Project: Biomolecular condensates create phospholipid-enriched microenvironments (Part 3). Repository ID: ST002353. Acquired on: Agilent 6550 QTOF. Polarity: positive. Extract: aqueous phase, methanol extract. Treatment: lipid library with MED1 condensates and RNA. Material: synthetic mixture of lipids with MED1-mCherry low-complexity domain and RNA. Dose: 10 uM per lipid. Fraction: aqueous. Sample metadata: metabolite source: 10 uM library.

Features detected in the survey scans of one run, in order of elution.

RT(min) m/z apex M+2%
2.48 522.252 1.3e4 -
2.48 411.046 1.1e4 -
2.48 834.269 1.1e4 -
2.48 328.319 9.1e3 -
2.48 688.520 8.4e3 -
2.48 298.248 8.3e3 -
2.50 276.231 3.2e4 -
2.50 291.266 2.0e4 -
2.50 468.441 2.0e4 -
2.50 282.278 1.7e4 -
2.50 247.169 1.6e4 -
2.50 270.218 1.4e4 -
2.50 298.274 1.3e4 -
2.50 948.720 1.1e4 -
2.50 248.166 9.4e3 -
2.50 300.288 8.7e3 -
2.50 217.081 6.2e3 -
2.51 209.201 5.2e4 -
2.51 258.242 3.9e4 -
2.51 354.052 3.5e4 -
2.51 250.216 3.5e4 -
2.51 233.191 2.7e4 -
2.51 222.185 2.4e4 -
2.51 263.235 2.0e4 -
2.51 263.213 1.9e4 -
2.51 232.204 1.5e4 -
2.51 611.333 1.5e4 -
2.51 252.236 1.4e4 -
2.51 372.347 1.4e4 -
2.51 254.247 1.2e4 -
2.51 392.243 1.1e4 -
2.51 270.242 1.0e4 -
2.51 151.004 1.0e4 -
2.53 178.159 5.0e4 -
2.53 440.410 4.0e4 -
2.53 163.075 4.0e4 -
2.53 264.195 3.9e4 -
2.53 404.243 3.3e4 -
2.53 194.154 3.0e4 -
2.53 318.299 1.9e4 -
2.53 85.010 1.7e4 -
2.53 218.189 1.2e4 -
2.53 595.337 1.1e4 -
2.53 291.171 9.7e3 -
2.53 290.208 8.8e3 -
2.53 150.076 6.3e3 -
2.53 860.667 6.2e3 -
2.55 164.143 3.8e4 -
2.55 231.185 3.4e4 -
2.55 230.247 3.3e4 -
2.55 248.201 3.1e4 -
2.55 198.127 3.0e4 -
2.55 238.180 3.0e4 -
2.55 250.180 2.8e4 -
2.55 222.148 2.4e4 -
2.55 166.122 2.4e4 -
2.55 180.138 1.9e4 -
2.55 237.190 1.6e4 -
2.55 272.186 1.5e4 -
2.55 226.215 1.4e4 -
2.55 418.258 1.3e4 -
2.55 176.091 9.4e3 -
2.55 834.615 7.3e3 -
2.56 210.186 4.0e4 -
2.56 348.043 3.5e4 -
2.56 200.201 3.0e4 -
2.56 254.088 2.9e4 -
2.56 144.065 1.5e4 -
2.58 471.307 1.4e4 -
2.60 154.018 1.6e4 -
2.60 380.071 1.6e4 -
2.60 182.069 1.4e4 -
2.60 352.215 1.4e4 -
2.61 438.322 1.2e4 -
2.63 327.209 4.0e4 -
2.63 97.065 3.8e4 -
2.63 328.213 1.9e4 -
2.63 270.172 1.4e4 -
2.63 393.086 9.3e3 -
2.65 132.103 5.0e4 -
2.65 250.144 2.5e4 -
2.65 234.149 2.1e4 -
2.65 212.059 1.9e4 -
2.65 452.168 1.9e4 -
2.65 359.314 1.8e4 -
2.65 228.196 1.8e4 -
2.65 204.102 1.7e4 -
2.65 168.123 1.5e4 -
2.65 227.132 7.9e3 -
2.65 834.616 6.5e3 -
2.66 147.080 4.9e4 -
2.66 136.112 2.8e4 -
2.66 87.026 1.9e4 -
2.66 187.011 1.6e4 -
2.66 298.114 1.4e4 -
2.66 206.153 1.3e4 -
2.66 153.090 1.3e4 -
2.66 208.169 1.1e4 -
2.66 253.215 1.0e4 -
2.66 121.051 9.8e3 -
